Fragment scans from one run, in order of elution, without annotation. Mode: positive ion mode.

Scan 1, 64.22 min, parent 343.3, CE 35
255.2(2); 307.1(3); 325.3(100)

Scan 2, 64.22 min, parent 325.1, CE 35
212.2(4); 267.2(2); 268.2(100); 269.2(25); 270.9(2); 288.8(9); 307.3(7)

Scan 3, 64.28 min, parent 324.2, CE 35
212.1(3); 268.1(100)

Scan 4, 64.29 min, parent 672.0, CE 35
309.2(43); 397.2(26); 463.4(27); 473.4(21); 541.3(21); 551.5(23); 567.1(100); 575.4(24); 584.3(28); 598.7(25); 604.7(54); 613.7(32); 627.0(39); 635.2(25); 636.5(99); 639.5(27); 653.4(81); 654.5(85)

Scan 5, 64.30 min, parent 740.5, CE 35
599.5(100); 697.3(2); 722.3(4)

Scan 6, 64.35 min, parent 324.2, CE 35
212.1(3); 268.2(100)

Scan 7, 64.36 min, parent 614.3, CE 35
293.2(34); 306.5(27); 307.3(59); 370.4(26); 374.5(28); 382.4(40); 523.7(33); 534.1(41); 541.8(30); 551.1(36); 555.3(48); 565.8(60); 567.7(49); 576.4(27); 584.3(53); 596.1(100); 597.3(40); 601.8(54)

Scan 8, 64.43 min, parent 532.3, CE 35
171.2(13); 175.1(14); 187.1(14); 203.2(100); 205.1(11); 213.3(20); 215.2(14); 221.1(37); 259.0(16); 283.2(11); 294.9(17); 299.3(11); 317.2(18); 328.9(14); 335.1(29); 365.3(14); 383.3(13); 514.3(30)

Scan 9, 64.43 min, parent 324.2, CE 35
212.1(3); 268.2(100)

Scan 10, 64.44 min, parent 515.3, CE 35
195.1(15); 209.0(17); 237.0(22); 253.1(16); 309.1(27); 327.4(17); 367.5(45); 423.4(24); 425.1(25); 441.3(43); 449.9(19); 468.2(22); 469.3(15); 479.4(25); 492.3(22); 496.5(28); 497.3(100); 506.2(21)

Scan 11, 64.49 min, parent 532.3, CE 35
161.0(13); 175.1(13); 183.0(9); 203.1(100); 205.2(11); 213.1(19); 215.3(11); 217.1(7); 221.1(31); 245.3(9); 259.1(7); 294.9(12); 317.2(9); 329.1(9); 335.2(24); 347.2(10); 365.3(27); 514.4(19)

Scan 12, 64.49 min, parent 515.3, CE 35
281.2(24); 283.2(14); 308.3(15); 323.2(26); 333.3(15); 341.1(28); 342.4(14); 369.4(15); 370.8(17); 383.2(22); 401.4(24); 406.9(19); 429.4(14); 455.3(17); 472.4(18); 474.1(17); 496.2(53); 497.5(100)

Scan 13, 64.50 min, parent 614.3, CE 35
260.6(36); 309.5(45); 310.4(55); 367.4(39); 386.4(42); 407.3(41); 436.7(95); 465.5(46); 472.9(42); 525.1(43); 535.4(43); 540.4(38); 553.5(47); 578.3(36); 579.2(61); 593.9(66); 595.9(59); 596.7(100)

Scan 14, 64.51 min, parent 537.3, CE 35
333.2(100); 334.1(3); 405.4(16); 406.3(2); 479.4(2); 519.4(4)

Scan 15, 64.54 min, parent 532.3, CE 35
161.0(15); 175.1(12); 189.1(10); 201.2(11); 203.2(100); 205.2(11); 221.1(59); 227.2(9); 241.0(15); 275.2(12); 295.1(21); 299.2(10); 311.4(9); 317.2(11); 335.2(34); 353.2(10); 365.3(30); 514.1(11)

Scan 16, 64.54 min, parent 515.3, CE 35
210.9(56); 221.3(39); 311.3(49); 335.2(28); 383.2(87); 385.3(37); 387.2(34); 401.2(25); 418.6(47); 427.2(86); 437.5(49); 447.6(41); 455.3(42); 457.4(32); 461.8(35); 470.8(36); 481.4(30); 497.4(100)

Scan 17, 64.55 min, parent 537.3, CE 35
201.0(4); 333.1(100); 334.1(5); 335.2(4); 405.2(16); 406.3(2); 519.4(3)

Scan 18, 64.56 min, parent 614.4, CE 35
281.4(43); 306.3(45); 357.1(41); 374.5(63); 425.3(40); 449.0(40); 462.5(34); 492.3(61); 498.3(34); 516.6(50); 556.0(33); 567.7(46); 568.6(40); 569.7(39); 572.9(57); 576.8(82); 594.6(96); 596.4(100)

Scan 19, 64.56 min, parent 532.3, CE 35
171.0(35); 175.1(53); 181.2(31); 203.1(91); 204.2(100); 221.3(36); 222.2(32); 228.4(29); 282.3(53); 296.2(41); 311.2(29); 330.3(27); 336.2(35); 353.1(57); 427.0(33); 459.3(32); 498.4(27); 515.3(82)

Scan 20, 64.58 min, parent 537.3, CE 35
333.1(100); 334.1(4); 405.3(21); 479.4(4); 518.9(2); 519.6(2)

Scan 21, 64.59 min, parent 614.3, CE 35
265.3(41); 305.3(46); 306.5(31); 309.5(43); 427.7(43); 478.9(35); 483.1(37); 516.5(40); 523.7(53); 524.3(60); 546.1(35); 568.3(87); 572.7(39); 594.1(37); 596.1(72); 597.1(100); 598.2(33); 605.4(72)

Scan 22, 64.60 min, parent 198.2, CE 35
66.9(18); 68.8(53); 80.9(52); 82.9(86); 86.0(30); 92.9(44); 95.0(42); 96.9(100); 100.0(28); 106.9(55); 109.0(16); 111.0(38); 114.0(28); 121.0(45); 125.0(23); 128.1(28); 135.1(19); 180.1(26)

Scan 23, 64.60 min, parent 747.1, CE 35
316.2(80); 427.0(22); 471.4(23); 481.6(26); 531.3(34); 547.1(21); 557.3(25); 558.6(72); 567.4(100); 661.4(50); 684.0(59); 699.9(29); 711.5(46); 726.9(28); 727.9(92); 728.8(53); 729.5(54); 735.4(37)

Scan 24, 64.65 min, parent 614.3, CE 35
262.2(26); 311.1(49); 327.2(31); 342.2(33); 356.9(69); 410.4(25); 440.2(40); 442.4(32); 456.5(24); 519.5(49); 523.2(30); 555.3(34); 563.7(100); 568.0(53); 577.9(36); 584.6(76); 595.6(100); 604.1(31)

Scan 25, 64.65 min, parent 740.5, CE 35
599.6(100); 694.3(2)

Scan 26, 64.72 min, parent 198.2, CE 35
68.9(46); 72.0(22); 79.0(22); 80.9(45); 82.9(82); 85.9(23); 92.9(36); 94.8(47); 96.9(100); 99.9(35); 107.0(55); 111.0(35); 113.9(38); 121.0(59); 125.0(21); 128.0(29); 156.2(20); 180.0(26)

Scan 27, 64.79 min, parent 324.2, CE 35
212.1(4); 268.2(100)

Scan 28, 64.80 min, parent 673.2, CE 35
316.3(57); 434.4(14); 456.3(19); 459.1(15); 491.1(12); 493.0(15); 515.5(20); 516.3(18); 541.5(23); 543.4(20); 568.3(52); 576.6(16); 593.5(15); 618.5(15); 642.7(30); 654.6(100); 655.6(20); 656.4(29)

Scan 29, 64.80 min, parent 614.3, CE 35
225.2(53); 251.1(31); 293.5(29); 307.3(100); 316.4(27); 328.2(31); 372.3(51); 467.2(27); 479.3(30); 493.8(27); 518.7(44); 534.8(44); 543.0(51); 569.8(51); 577.8(83); 596.2(42); 598.0(70); 605.1(58)

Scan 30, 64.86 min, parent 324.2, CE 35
212.1(3); 268.1(100)

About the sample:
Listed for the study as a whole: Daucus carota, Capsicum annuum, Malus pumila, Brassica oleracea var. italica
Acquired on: LTQ-FT (Thermo Fisher Scientific)
Sample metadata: tissue: fruit; isolate: KDRI2022_SE62_KP001; organism: Malus pumila
Project: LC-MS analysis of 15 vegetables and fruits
